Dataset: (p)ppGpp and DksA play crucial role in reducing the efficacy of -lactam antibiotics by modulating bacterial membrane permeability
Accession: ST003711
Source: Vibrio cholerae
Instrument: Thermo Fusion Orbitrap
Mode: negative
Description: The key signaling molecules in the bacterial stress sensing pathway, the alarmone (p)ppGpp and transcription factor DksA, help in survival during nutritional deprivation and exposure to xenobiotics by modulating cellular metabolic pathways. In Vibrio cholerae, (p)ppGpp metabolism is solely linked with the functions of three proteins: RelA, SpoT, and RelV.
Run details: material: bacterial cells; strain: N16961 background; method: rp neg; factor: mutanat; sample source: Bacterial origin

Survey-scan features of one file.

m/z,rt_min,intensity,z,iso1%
158.0822,10.57,6.2e3,-,-
137.0355,10.57,6.1e3,-,-
267.0063,10.57,5.9e3,-,-
325.0091,10.57,5.2e3,-,-
277.1844,10.60,2.5e4,-,-
676.4927,10.60,2.0e4,-,-
759.5187,10.60,1.3e4,1,54
320.9980,10.60,1.2e4,-,-
497.0045,10.60,7.4e3,-,-
447.0077,10.60,7.3e3,-,-
265.0110,10.60,6.5e3,-,-
463.0021,10.60,5.8e3,-,-
754.4646,10.60,5.7e3,-,-
428.9976,10.60,5.5e3,-,-
744.5557,10.63,3.2e4,-,-
549.0169,10.63,7.4e3,-,-
171.0662,10.63,7.2e3,-,-
617.4190,10.63,7.1e3,-,-
685.4817,10.63,6.5e3,-,-
470.9885,10.63,5.9e3,-,-
531.0260,10.63,5.5e3,-,-
205.0093,10.63,5.4e3,-,-
479.0139,10.63,5.3e3,-,-
403.0206,10.63,4.5e3,-,-
602.4542,10.69,7.6e3,-,-
371.0147,10.69,7.3e3,-,-
205.0294,10.69,6.8e3,-,-
312.6351,10.72,3.2e4,-,-
309.7128,10.72,3.2e4,-,-
311.2202,10.72,2.2e4,-,-
183.0115,10.72,2.1e4,-,-
311.2266,10.72,1.4e4,-,-
299.1602,10.72,1.1e4,-,-
447.1437,10.75,3.3e4,1,24
645.3268,10.75,1.5e4,1,39
77.9175,10.75,1.2e4,-,-
309.7182,10.75,1.1e4,-,-
312.6296,10.75,1.0e4,-,-
136.8915,10.75,6.7e3,-,-
396.1464,10.78,2.3e4,-,-
369.1272,10.78,2.0e4,-,-
421.1877,10.78,1.4e4,-,-
441.1269,10.78,1.2e4,-,-
623.3451,10.78,8.1e3,-,-
425.1492,10.78,7.8e3,-,-
515.1309,10.78,7.3e3,-,-
431.5577,10.78,6.2e3,-,-
72.9929,10.78,4.6e3,-,-
113.2446,10.78,4.4e3,-,-
311.2325,10.81,1.7e4,-,-
321.2101,10.81,9.5e3,-,-
327.1640,10.81,8.1e3,-,-
383.3530,10.81,6.8e3,-,-
103.0035,10.81,5.8e3,-,-
299.2596,10.84,3.1e4,-,-
311.1052,10.84,3.0e4,-,-
311.0977,10.84,2.4e4,-,-
218.9885,10.84,1.0e4,-,-
90.9939,10.84,9.4e3,-,-
152.9968,10.84,8.3e3,-,-
344.9973,10.84,5.9e3,-,-
824.4677,10.87,2.0e4,-,-
974.6532,10.87,1.6e4,1,55
746.4526,10.87,1.1e4,-,-
170.9874,10.87,1.0e4,-,-
290.9875,10.87,6.8e3,-,-
407.2206,10.87,6.0e3,-,-
730.5032,10.87,5.0e3,-,-
255.0063,10.87,4.7e3,-,-
784.5124,10.90,1.7e4,1,55
674.4758,10.90,1.4e4,-,-
788.4183,10.90,7.6e3,-,-
547.0015,10.90,6.4e3,-,-
285.0169,10.90,6.2e3,-,-
235.0001,10.90,6.0e3,-,-
545.0245,10.90,5.7e3,-,-
426.9825,10.90,5.6e3,-,-
207.1027,10.90,5.6e3,-,-
615.0451,10.90,5.3e3,-,-
195.0050,10.90,4.9e3,-,-
617.0045,10.90,4.8e3,-,-
387.1146,10.90,4.5e3,-,-
145.9234,10.90,4.5e3,-,-
751.4879,10.92,1.6e4,1,52
659.4663,10.92,1.5e4,-,-
353.0042,10.92,1.3e4,-,-
389.2101,10.92,1.2e4,-,-
288.9918,10.92,8.8e3,-,-
481.0295,10.92,8.1e3,-,-
287.0125,10.92,7.7e3,-,-
633.0360,10.92,7.3e3,-,-
319.0388,10.92,7.1e3,-,-
581.0058,10.92,6.7e3,-,-
437.0034,10.92,6.4e3,-,-
511.0011,10.92,6.1e3,-,-
613.0124,10.92,6.0e3,-,-
550.9952,10.92,6.0e3,-,-
597.0180,10.92,5.9e3,-,-
145.0869,10.92,5.1e3,-,-
396.9909,10.92,5.1e3,-,-
347.0138,10.92,5.0e3,-,-
183.0074,10.92,5.0e3,-,-
299.0145,10.92,4.6e3,-,-
291.2003,10.95,2.4e4,-,-
257.2124,10.95,1.4e4,-,-
798.4523,10.95,1.2e4,-,-
598.5168,10.95,9.8e3,-,-
91.0141,10.95,9.3e3,-,-
572.9982,10.95,7.7e3,-,-
337.0095,10.95,7.4e3,-,-
581.5261,10.95,7.4e3,-,-
563.0148,10.95,7.2e3,-,-
529.0109,10.95,6.3e3,-,-
533.0416,10.95,6.0e3,-,-
392.9974,10.95,5.6e3,-,-
265.0107,10.95,5.6e3,-,-
615.0076,10.95,4.6e3,-,-
725.4726,10.98,1.3e4,1,45
606.4142,10.98,1.0e4,-,-
269.0020,10.98,7.3e3,-,-
389.0051,10.98,7.2e3,-,-
325.0090,10.98,6.8e3,-,-
567.0070,10.98,6.7e3,-,-
577.0311,10.98,6.4e3,-,-
595.0216,10.98,5.5e3,-,-
321.2205,11.01,3.3e4,-,-
700.4921,11.01,1.2e4,-,-
388.9854,11.01,6.7e3,-,-
356.9791,11.01,6.2e3,-,-
529.3054,11.04,2.8e4,-,-
361.1670,11.04,2.7e4,-,-
323.6291,11.04,1.2e4,-,-
325.2545,11.04,1.2e4,-,-
90.9949,11.04,6.9e3,-,-
325.1106,11.07,2.7e4,-,-
988.6692,11.07,2.6e4,1,57
325.1300,11.07,1.9e4,-,-
326.7511,11.07,1.4e4,-,-
573.3318,11.07,1.1e4,-,-
369.3009,11.07,7.1e3,-,-
729.4519,11.07,7.0e3,-,-
267.0100,11.07,4.9e3,-,-
178.9937,11.07,4.2e3,-,-
325.1205,11.10,1.8e4,-,-
136.8915,11.10,8.5e3,-,-
986.6535,11.10,7.7e3,-,-
138.0195,11.10,5.3e3,-,-
338.1883,11.13,1.3e4,-,-
81.4214,11.13,8.6e3,-,-
323.6349,11.13,7.3e3,-,-
326.7453,11.13,7.0e3,-,-
325.2386,11.16,2.5e4,-,-
134.8945,11.16,2.5e4,-,-
325.2469,11.16,1.9e4,-,-
383.1427,11.16,1.2e4,-,-
673.3580,11.16,7.5e3,-,-
505.3326,11.16,7.0e3,-,-
349.0128,11.16,5.6e3,-,-
461.1592,11.19,2.8e4,1,19
439.1649,11.19,9.0e3,-,-
455.1422,11.19,8.7e3,-,-
92.9955,11.19,5.2e3,-,-
369.2202,11.22,3.1e4,-,-
410.1622,11.22,1.9e4,-,-
666.0601,11.22,1.6e4,1,54
337.2752,11.22,1.4e4,-,-
191.0137,11.22,1.2e4,-,-
678.4724,11.22,1.2e4,-,-
153.8684,11.22,9.2e3,-,-
235.0001,11.22,7.1e3,-,-
433.0117,11.25,9.2e3,-,-
326.7509,11.25,8.9e3,-,-
761.4589,11.25,8.8e3,-,-
202.9937,11.25,7.3e3,-,-
401.0418,11.25,7.0e3,-,-
760.5219,11.25,6.6e3,-,-
316.9867,11.25,5.9e3,-,-
367.0021,11.25,5.8e3,-,-
128.9496,11.28,2.2e4,-,-
248.9606,11.28,1.8e4,-,-
673.4823,11.28,1.2e4,-,-
810.5273,11.28,8.6e3,-,-
758.4957,11.28,8.5e3,-,-
451.0386,11.28,8.3e3,-,-
314.9882,11.28,8.2e3,-,-
207.1027,11.28,8.2e3,-,-
789.4805,11.28,7.7e3,-,-
583.0017,11.28,6.7e3,-,-
411.0074,11.28,6.5e3,-,-
356.9989,11.28,6.4e3,-,-
579.0079,11.28,5.3e3,-,-
545.0418,11.28,5.1e3,-,-
665.4406,11.31,2.0e4,-,-
435.2108,11.31,1.7e4,-,-
255.0263,11.31,1.5e4,-,-
250.9950,11.31,1.4e4,-,-
749.5254,11.31,1.4e4,-,-
253.1448,11.31,1.3e4,-,-
139.0763,11.31,1.2e4,-,-
733.5031,11.31,1.2e4,-,-
581.0232,11.31,1.1e4,-,-
419.0325,11.31,1.1e4,-,-
233.0044,11.31,9.8e3,-,-
855.4626,11.31,9.7e3,-,-
369.0355,11.31,8.9e3,-,-
420.9918,11.31,8.7e3,-,-
468.9926,11.31,8.4e3,-,-
447.0274,11.31,8.2e3,-,-
785.4591,11.31,7.9e3,-,-
361.0099,11.31,7.3e3,-,-
599.0138,11.31,7.2e3,-,-
205.0093,11.31,6.6e3,-,-
699.4970,11.31,6.6e3,-,-
317.0231,11.31,6.3e3,-,-
516.9931,11.31,6.2e3,-,-
495.0277,11.31,6.1e3,-,-
479.0139,11.31,6.0e3,-,-
339.0077,11.31,5.9e3,-,-
329.0037,11.31,5.6e3,-,-
639.0273,11.31,4.7e3,-,-
676.4565,11.34,2.9e4,-,-
159.0074,11.34,1.8e4,-,-
387.0261,11.34,1.6e4,-,-
850.4831,11.34,1.5e4,1,49
305.2157,11.34,1.4e4,-,-
368.9996,11.34,1.3e4,-,-
349.2417,11.34,1.2e4,-,-
251.0927,11.34,1.2e4,-,-
726.4328,11.34,1.2e4,-,-
501.0357,11.34,1.0e4,-,-
279.0071,11.34,9.4e3,-,-
499.0200,11.34,8.7e3,-,-
465.0179,11.34,8.1e3,-,-
415.0013,11.34,7.9e3,-,-
449.0062,11.34,7.6e3,-,-
207.0050,11.34,7.4e3,-,-
426.9824,11.34,7.1e3,-,-
103.0035,11.34,7.0e3,-,-
432.9919,11.34,6.9e3,-,-
483.0451,11.34,6.9e3,-,-
687.4977,11.34,6.9e3,-,-
371.0146,11.34,6.7e3,-,-
470.9888,11.34,6.4e3,-,-
231.0060,11.34,6.1e3,-,-
290.9876,11.34,6.1e3,-,-
433.0483,11.34,5.8e3,-,-
260.9968,11.34,5.6e3,-,-
548.9994,11.34,5.6e3,-,-
344.9967,11.34,5.1e3,-,-
627.0281,11.34,5.0e3,-,-
307.1951,11.37,2.5e4,-,-
223.0200,11.37,1.8e4,-,-
335.0138,11.37,1.3e4,-,-
218.9886,11.37,1.2e4,-,-
777.5041,11.37,9.0e3,-,-
348.9928,11.37,7.5e3,-,-
651.0264,11.37,7.5e3,-,-
583.0390,11.37,7.2e3,-,-
655.0017,11.37,6.9e3,-,-
547.0211,11.37,6.9e3,-,-
465.3047,11.37,6.8e3,-,-
216.9930,11.37,6.6e3,-,-
497.0240,11.37,6.5e3,-,-
565.0484,11.37,6.5e3,-,-
183.0074,11.37,6.3e3,-,-
445.0116,11.37,6.3e3,-,-
381.0189,11.37,6.0e3,-,-
461.0052,11.37,5.6e3,-,-
622.9951,11.37,5.2e3,-,-
394.9946,11.37,5.0e3,-,-
353.0241,11.37,4.9e3,-,-
224.9991,11.37,4.9e3,-,-
777.5962,11.40,1.5e4,-,-
271.0012,11.40,1.2e4,-,-
222.9836,11.40,1.2e4,-,-
417.0168,11.40,1.1e4,-,-
334.9940,11.40,8.5e3,-,-
535.0012,11.40,8.5e3,-,-
565.0115,11.40,8.2e3,-,-
399.0088,11.40,7.8e3,-,-
533.0051,11.40,7.8e3,-,-
287.0125,11.40,7.5e3,-,-
515.0145,11.40,7.3e3,-,-
521.0048,11.40,7.0e3,-,-
406.9959,11.40,6.7e3,-,-
253.0106,11.40,6.5e3,-,-
205.0294,11.40,6.0e3,-,-
525.0177,11.40,5.9e3,-,-
529.0304,11.40,5.5e3,-,-
613.0297,11.40,5.1e3,-,-
503.0146,11.40,4.9e3,-,-
719.0141,11.40,4.7e3,-,-
303.0074,11.43,1.1e4,-,-
190.9937,11.43,1.1e4,-,-
666.4439,11.43,8.8e3,-,-
383.0150,11.43,7.9e3,-,-
299.1599,11.43,7.8e3,-,-
267.0063,11.43,7.1e3,-,-
274.9962,11.43,7.1e3,-,-
464.9982,11.43,7.0e3,-,-
186.9988,11.43,6.8e3,-,-
549.0169,11.43,6.6e3,-,-
437.0037,11.43,6.6e3,-,-
416.9996,11.43,6.6e3,-,-
497.0047,11.43,6.5e3,-,-
420.2506,11.43,5.9e3,-,-
436.9866,11.43,5.3e3,-,-
319.0026,11.46,1.2e4,-,-
91.0134,11.46,9.2e3,-,-
204.9929,11.46,8.7e3,-,-
674.4764,11.46,7.9e3,-,-
269.2125,11.46,7.3e3,-,-
306.9825,11.46,5.8e3,-,-
466.9962,11.46,5.4e3,-,-
384.9934,11.46,5.0e3,-,-
257.0019,11.46,4.8e3,-,-
339.2760,11.49,1.4e4,-,-
692.5041,11.49,1.1e4,-,-
401.0056,11.49,1.0e4,-,-
339.1424,11.49,8.9e3,-,-
174.9987,11.49,8.5e3,-,-
605.0044,11.49,8.2e3,-,-
663.4250,11.49,8.1e3,-,-
567.0075,11.49,7.4e3,-,-
413.0053,11.49,6.6e3,-,-
92.9955,11.49,6.1e3,-,-
285.0169,11.49,5.9e3,-,-
144.0665,11.49,5.5e3,-,-
315.0073,11.52,8.3e3,-,-
572.9981,11.52,7.2e3,-,-
563.0151,11.52,6.4e3,-,-
529.0110,11.52,5.2e3,-,-
575.0148,11.52,4.9e3,-,-
336.9935,11.55,1.2e4,-,-
286.9964,11.55,1.1e4,-,-
382.9949,11.55,8.8e3,-,-
92.0076,11.55,6.9e3,-,-
183.0116,11.55,6.0e3,-,-
463.0220,11.57,8.0e3,-,-
133.0080,11.57,7.5e3,-,-
246.9812,11.57,7.2e3,-,-
367.0036,11.57,5.5e3,-,-
435.2520,11.60,2.4e4,-,-
150.9986,11.60,9.0e3,-,-
148.9187,11.60,7.1e3,-,-
195.0050,11.60,6.3e3,-,-
613.0123,11.60,5.1e3,-,-
581.0056,11.60,4.9e3,-,-
353.2157,11.63,3.1e4,1,25
351.0091,11.63,1.4e4,-,-
386.9900,11.63,1.1e4,-,-
230.9862,11.63,1.1e4,-,-
208.9843,11.63,7.7e3,-,-
415.0213,11.63,7.6e3,-,-
227.0113,11.63,7.3e3,-,-
550.9960,11.63,6.5e3,-,-
355.1951,11.63,6.4e3,-,-
802.4731,11.66,1.9e4,-,-
337.0294,11.66,1.4e4,-,-
173.0031,11.66,9.8e3,-,-
212.9792,11.66,9.6e3,-,-
475.1748,11.66,9.5e3,-,-
269.0057,11.66,8.4e3,-,-
397.1587,11.66,7.1e3,-,-
88.0038,11.66,5.0e3,-,-
286.9763,11.66,4.9e3,-,-
730.5035,11.69,2.1e4,1,48
367.2313,11.69,1.9e4,-,-
200.9981,11.69,1.4e4,-,-
162.9987,11.69,1.2e4,-,-
365.0041,11.69,9.4e3,-,-
287.0326,11.69,7.9e3,-,-
367.0198,11.69,7.9e3,-,-
495.0080,11.69,7.5e3,-,-
517.0107,11.69,7.4e3,-,-
183.0662,11.72,3.0e4,-,-
746.4529,11.72,2.8e4,1,45
728.4491,11.72,2.0e4,1,44
173.9261,11.72,2.0e4,-,-
469.1579,11.72,1.9e4,-,-
788.4182,11.72,1.7e4,1,50
245.0017,11.72,1.5e4,-,-
212.9956,11.72,1.4e4,-,-
321.2204,11.72,1.3e4,-,-
424.1780,11.72,1.3e4,-,-
118.9924,11.72,1.1e4,-,-
224.9957,11.72,1.1e4,-,-
127.0011,11.72,9.5e3,-,-
354.9835,11.72,8.8e3,-,-
188.9980,11.72,8.7e3,-,-
870.4609,11.72,8.0e3,-,-
117.0555,11.72,7.4e3,-,-
257.0055,11.72,6.7e3,-,-
324.9902,11.72,6.2e3,-,-
317.0030,11.72,6.2e3,-,-
533.0420,11.72,5.7e3,-,-
365.0242,11.72,5.3e3,-,-
143.0348,11.72,5.1e3,-,-
380.1597,11.72,5.0e3,-,-
813.4907,11.75,2.8e4,1,48
